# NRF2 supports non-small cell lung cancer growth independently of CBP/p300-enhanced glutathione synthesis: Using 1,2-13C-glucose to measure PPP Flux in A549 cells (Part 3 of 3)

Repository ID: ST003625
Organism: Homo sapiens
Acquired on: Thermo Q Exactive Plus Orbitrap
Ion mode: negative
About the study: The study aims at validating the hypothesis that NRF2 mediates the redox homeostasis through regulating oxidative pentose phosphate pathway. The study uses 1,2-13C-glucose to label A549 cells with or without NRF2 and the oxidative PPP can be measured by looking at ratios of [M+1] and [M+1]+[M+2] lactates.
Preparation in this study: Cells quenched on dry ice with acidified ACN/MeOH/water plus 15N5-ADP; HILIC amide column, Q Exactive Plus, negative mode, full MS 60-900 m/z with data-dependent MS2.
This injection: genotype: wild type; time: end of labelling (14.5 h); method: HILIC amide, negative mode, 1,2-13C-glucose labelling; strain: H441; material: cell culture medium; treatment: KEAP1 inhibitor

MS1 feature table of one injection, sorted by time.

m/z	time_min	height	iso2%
120.021	5.45	2.2e5	-
220.970	5.45	1.7e5	-
241.181	5.45	8.8e4	-
125.899	5.46	2.8e5	-
116.924	5.46	8.4e4	-
237.030	5.46	7.8e4	-
94.979	5.47	1.2e6	-
169.876	5.48	2.1e5	-
456.995	5.48	1.1e5	-
116.969	5.48	9.0e4	-
250.361	5.48	1.1e5	-
155.064	5.48	8.2e4	-
116.933	5.49	4.8e5	-
306.251	5.49	1.0e5	-
339.326	5.49	8.2e4	-
120.021	5.50	1.8e5	-
94.979	5.50	1.3e6	-
61.985	5.50	1.9e5	-
217.011	5.50	1.4e5	-
385.058	5.51	9.0e4	-
237.030	5.51	7.6e4	-
169.876	5.51	1.7e5	-
304.928	5.52	7.6e4	-
278.000	5.53	9.4e5	-
155.063	5.53	1.1e5	-
116.968	5.53	1.0e5	-
135.944	5.55	1.2e6	-
169.876	5.55	2.0e5	-
116.923	5.55	1.0e5	-
511.759	5.55	8.8e4	-
306.251	5.56	7.6e4	-
125.899	5.56	2.7e5	-
483.588	5.56	8.6e4	-
94.979	5.57	1.2e6	-
248.987	5.57	1.1e5	-
116.933	5.59	4.8e5	-
65.013	5.59	1.2e6	-
137.026	5.59	8.6e4	-
125.899	5.60	2.4e5	-
155.063	5.60	9.9e4	-
288.291	5.60	8.0e4	-
135.944	5.60	1.1e6	-
169.876	5.61	2.0e5	-
99.924	5.61	1.4e5	-
327.086	5.62	1.5e5	-
135.944	5.62	1.1e6	-
376.734	5.63	8.4e4	-
125.899	5.63	2.6e5	-
116.968	5.63	9.3e4	-
116.923	5.64	8.6e4	-
169.876	5.65	1.8e5	-
116.933	5.65	5.0e5	-
217.011	5.65	1.6e5	-
76.969	5.65	1.1e5	-
94.979	5.66	1.2e6	-
65.013	5.66	1.0e6	-
135.944	5.66	1.0e6	-
383.567	5.66	1.4e5	-
85.998	5.66	1.1e5	-
169.876	5.67	1.7e5	-
129.055	5.67	3.6e5	-
135.944	5.68	8.6e5	-
383.818	5.68	7.9e4	-
60.019	5.68	2.2e5	-
288.291	5.68	7.5e4	-
123.901	5.69	7.6e5	-
354.086	5.69	1.1e5	-
226.875	5.69	7.7e4	-
116.933	5.70	4.4e5	-
62.984	5.70	1.1e5	-
96.008	5.70	7.6e4	-
60.001	5.70	7.7e4	-
60.031	5.70	1.6e5	-
155.007	5.71	1.0e5	-
116.933	5.72	4.4e5	-
60.019	5.72	2.4e5	-
94.979	5.73	1.2e6	-
169.876	5.73	1.6e5	-
125.899	5.74	2.6e5	-
217.107	5.75	8.1e4	-
325.311	5.75	8.1e4	-
217.011	5.76	1.7e5	-
155.064	5.76	1.1e5	-
169.876	5.77	1.5e5	-
116.933	5.77	4.2e5	-
125.899	5.79	2.4e5	-
154.994	5.80	1.6e5	-
155.063	5.80	9.9e4	-
116.968	5.80	7.6e4	-
116.933	5.81	4.5e5	-
425.123	5.81	2.7e5	-
94.979	5.82	1.2e6	-
155.009	5.82	7.5e4	-
399.126	5.83	7.7e4	-
127.896	5.84	1.5e5	-
369.097	5.84	1.5e5	-
125.899	5.85	2.7e5	-
169.876	5.85	1.7e5	-
144.065	5.85	8.2e4	-
65.013	5.85	9.8e5	-
76.969	5.85	1.2e5	-
94.979	5.87	1.2e6	-
65.013	5.87	9.8e5	-
135.944	5.87	5.6e5	-
398.123	5.88	4.0e5	-
173.103	5.88	2.7e5	-
469.160	5.88	1.3e5	-
155.007	5.88	9.9e4	-
125.899	5.89	3.3e5	-
155.063	5.89	9.8e4	-
137.026	5.90	8.3e4	-
123.901	5.91	9.0e5	-
226.985	5.93	7.8e4	-
195.050	5.94	1.3e6	-
155.009	5.94	7.9e4	-
147.011	5.94	4.7e5	-
224.989	5.94	3.9e5	-
496.160	5.95	9.7e4	-
169.876	5.96	1.9e5	-
154.938	5.98	9.8e4	-
125.899	5.99	3.1e5	-
135.944	5.99	6.8e5	-
94.979	6.02	1.2e6	-
155.063	6.03	1.0e5	-
135.944	6.03	9.0e5	-
217.011	6.03	1.4e5	-
116.933	6.05	4.3e5	-
137.026	6.05	9.6e4	-
255.196	6.05	8.0e4	-
135.944	6.06	1.1e6	-
136.990	6.06	5.1e5	-
217.011	6.06	1.4e5	-
116.933	6.06	5.1e5	-
134.046	6.06	4.5e5	-
273.891	6.07	9.3e4	-
116.968	6.07	9.2e4	-
155.007	6.07	1.1e5	-
511.425	6.07	9.2e4	-
248.986	6.07	7.9e4	-
276.941	6.07	7.9e4	-
94.979	6.08	1.2e6	-
383.317	6.08	1.4e5	-
116.923	6.08	1.0e5	-
154.940	6.08	9.5e4	-
216.992	6.08	8.6e4	-
248.960	6.08	7.8e4	-
383.567	6.09	1.1e5	-
76.969	6.10	1.2e5	-
94.979	6.11	1.2e6	-
169.876	6.11	1.6e5	-
135.944	6.11	1.3e6	-
217.011	6.11	1.2e5	-
377.731	6.11	1.1e5	-
94.979	6.12	1.1e6	-
125.899	6.12	2.6e5	-
282.545	6.12	1.4e5	-
155.007	6.12	1.1e5	-
146.907	6.12	1.0e5	-
377.396	6.13	2.5e5	-
99.924	6.13	1.6e5	-
566.096	6.13	8.1e4	-
95.951	6.15	3.4e5	-
355.081	6.15	8.3e4	-
94.979	6.15	1.2e6	-
76.968	6.15	9.9e4	-
137.026	6.15	8.8e4	-
383.066	6.16	2.4e5	-
325.184	6.16	1.0e5	-
328.046	6.16	1.0e5	-
116.933	6.17	4.7e5	-
125.899	6.17	2.3e5	-
243.033	6.17	1.9e5	-
329.030	6.17	1.7e5	-
217.011	6.17	1.4e5	-
282.795	6.17	9.0e4	-
155.064	6.17	8.7e4	-
116.969	6.17	8.4e4	-
269.212	6.17	7.8e4	-
94.979	6.17	1.3e6	-
154.938	6.18	1.1e5	-
135.944	6.18	1.4e6	-
112.954	6.18	3.1e5	-
116.933	6.19	4.5e5	-
76.969	6.19	1.3e5	-
132.867	6.19	9.8e4	-
155.008	6.20	1.1e5	-
136.990	6.20	5.1e5	-
365.054	6.20	3.0e5	-
217.011	6.21	1.5e5	-
155.063	6.21	1.0e5	-
356.049	6.21	8.2e4	-
199.097	6.21	7.5e4	-
116.933	6.22	4.8e5	-
94.979	6.23	1.3e6	-
76.969	6.23	1.2e5	-
154.940	6.23	8.9e4	-
116.887	6.23	8.1e4	-
384.724	6.23	8.4e4	-
116.968	6.24	1.0e5	-
125.899	6.24	2.3e5	-
365.556	6.24	1.3e5	-
116.933	6.24	4.5e5	-
125.899	6.25	1.9e5	-
94.979	6.25	1.1e6	-
134.046	6.25	5.0e5	-
217.011	6.26	1.4e5	-
384.389	6.26	1.2e5	-
388.812	6.26	7.7e4	-
288.291	6.27	1.1e5	-
116.923	6.27	9.3e4	-
116.886	6.28	1.0e5	-
352.928	6.28	7.8e4	-
137.026	6.29	9.2e4	-
154.946	6.29	1.3e6	-
125.899	6.30	2.2e5	-
76.969	6.30	1.4e5	-
511.090	6.30	1.1e5	-
243.368	6.31	9.7e4	-
116.968	6.31	1.0e5	-
376.734	6.31	8.2e4	-
94.979	6.31	1.3e6	-
388.562	6.32	7.9e4	-
383.567	6.33	8.8e4	-
125.899	6.33	1.7e5	-
94.979	6.34	1.3e6	-
164.011	6.35	2.9e5	-
94.979	6.35	1.2e6	-
125.899	6.35	1.8e5	-
377.062	6.36	3.3e5	-
116.933	6.37	4.3e5	-
120.021	6.37	1.4e5	-
76.969	6.38	1.2e5	-
217.011	6.39	1.4e5	-
94.979	6.41	1.3e6	-
116.933	6.41	3.9e5	-
76.969	6.41	1.3e5	-
125.899	6.41	2.4e5	-
217.106	6.41	7.9e4	-
116.923	6.42	1.0e5	-
116.968	6.42	9.9e4	-
364.562	6.42	7.9e4	-
410.083	6.42	7.8e4	-
116.933	6.42	4.8e5	-
155.063	6.42	1.1e5	-
217.011	6.42	1.6e5	-
60.001	6.43	1.2e5	-
154.940	6.43	8.7e4	-
76.969	6.44	1.3e5	-
60.031	6.45	1.5e5	-
116.968	6.45	1.0e5	-
173.030	6.45	7.9e4	-
60.019	6.45	1.9e5	-
125.899	6.45	1.9e5	-
137.026	6.45	9.3e4	-
217.011	6.46	1.4e5	-
388.561	6.46	8.7e4	-
99.924	6.47	1.5e5	-
282.795	6.47	8.8e4	-
383.567	6.47	7.6e4	-
116.933	6.47	4.1e5	-
155.007	6.48	1.2e5	-
288.040	6.48	8.2e4	-
60.014	6.49	9.8e4	-
172.949	6.49	7.6e4	-
125.899	6.50	1.9e5	-
116.024	6.50	8.0e4	-
116.933	6.50	3.6e5	-
94.979	6.50	1.3e6	-
137.026	6.50	8.1e4	-
155.063	6.51	1.0e5	-
116.933	6.52	3.9e5	-
76.969	6.52	1.4e5	-
307.957	6.52	7.5e4	-
116.923	6.53	9.8e4	-
172.883	6.53	7.6e4	-
125.899	6.54	1.6e5	-
155.063	6.56	1.1e5	-
173.031	6.56	7.6e4	-
116.968	6.56	1.0e5	-
511.090	6.56	8.6e4	-
116.923	6.57	1.0e5	-
217.011	6.58	1.6e5	-
94.979	6.58	1.2e6	-
116.933	6.58	4.0e5	-
155.007	6.58	1.2e5	-
172.965	6.59	8.1e4	-
125.899	6.59	2.0e5	-
76.968	6.60	1.1e5	-
252.924	6.60	8.4e4	-
142.016	6.60	1.4e5	-
116.933	6.61	4.2e5	-
60.019	6.62	2.2e5	-
60.031	6.63	1.4e5	-
155.063	6.63	1.1e5	-
173.030	6.63	7.8e4	-
116.968	6.63	1.0e5	-
137.026	6.64	8.8e4	-
94.979	6.65	1.3e6	-
76.969	6.65	1.2e5	-
116.923	6.65	1.0e5	-
120.020	6.66	1.3e5	-
384.724	6.66	7.9e4	-
172.883	6.67	7.7e4	-
116.933	6.68	3.2e5	-
125.899	6.69	1.7e5	-
94.979	6.70	1.3e6	-
116.933	6.70	3.6e5	-
217.011	6.71	1.3e5	-
125.899	6.72	1.8e5	-
173.030	6.72	8.2e4	-
61.971	6.73	1.9e5	-
134.046	6.74	6.3e5	-
217.011	6.74	1.2e5	-
116.923	6.74	1.1e5	-
116.887	6.75	7.6e4	-
116.968	6.75	1.1e5	-
62.003	6.75	2.4e5	-
155.063	6.76	1.1e5	-
116.933	6.76	3.6e5	-
125.899	6.76	1.7e5	-
116.924	6.76	7.8e4	-
383.567	6.77	9.9e4	-
96.968	6.78	1.3e6	-
76.969	6.79	1.4e5	-
217.011	6.79	1.4e5	-
172.965	6.79	8.5e4	-
137.026	6.79	8.8e4	-
94.979	6.81	1.4e6	-
125.899	6.83	1.9e5	-
155.008	6.84	1.1e5	-
60.019	6.84	2.1e5	-
116.924	6.84	8.9e4	-
172.883	6.84	8.1e4	-
154.938	6.85	1.1e5	-
116.923	6.86	9.8e4	-
125.899	6.87	1.8e5	-
116.968	6.87	1.1e5	-
173.030	6.87	9.0e4	-
155.063	6.88	1.1e5	-
96.968	6.89	1.0e6	-
155.007	6.89	1.2e5	-
172.965	6.89	8.8e4	-
217.011	6.89	1.3e5	-
94.979	6.91	1.3e6	-
137.026	6.91	1.0e5	-
125.899	6.93	1.6e5	-
116.923	6.93	1.0e5	-
60.014	6.93	9.4e4	-
225.186	6.93	7.5e4	-
116.933	6.94	3.2e5	-
99.924	6.94	1.5e5	-
217.011	6.94	1.7e5	-
96.968	6.95	1.1e6	-
94.979	6.95	1.4e6	-
125.899	6.95	1.9e5	-
76.969	6.95	1.4e5	-
172.965	6.95	9.4e4	-
60.019	6.95	1.9e5	-
137.026	6.95	9.5e4	-
120.021	6.96	7.6e4	-
116.923	6.97	1.0e5	-
134.046	6.97	7.5e5	-
116.969	6.98	1.0e5	-
116.933	6.98	3.9e5	-
134.046	6.99	7.8e5	-
155.007	6.99	1.4e5	-
116.968	6.99	1.2e5	-
155.008	6.99	1.1e5	-
155.063	6.99	1.2e5	-
137.026	7.00	8.6e4	-
125.899	7.00	1.6e5	-
175.060	7.00	8.5e4	-
173.030	7.00	8.3e4	-
76.969	7.01	1.4e5	-
116.933	7.02	3.9e5	-
125.899	7.02	2.0e5	-
76.969	7.03	1.3e5	-
172.884	7.03	9.6e4	-
169.876	7.03	8.1e4	-
116.924	7.04	8.3e4	-
116.923	7.05	1.0e5	-
288.040	7.05	8.3e4	-
116.886	7.06	1.2e5	-
60.019	7.07	1.9e5	-
94.979	7.07	1.2e6	-
217.011	7.08	1.4e5	-
155.007	7.08	1.1e5	-
62.003	7.08	2.1e5	-
99.924	7.08	1.4e5	-
155.064	7.08	1.2e5	-
116.933	7.09	3.8e5	-
61.971	7.10	2.3e5	-
125.899	7.11	1.7e5	-
116.933	7.12	3.7e5	-
155.063	7.12	1.2e5	-
293.891	7.13	1.7e5	-
173.030	7.13	8.9e4	-
62.003	7.13	2.2e5	-
116.968	7.13	1.1e5	-
383.066	7.13	1.0e5	-
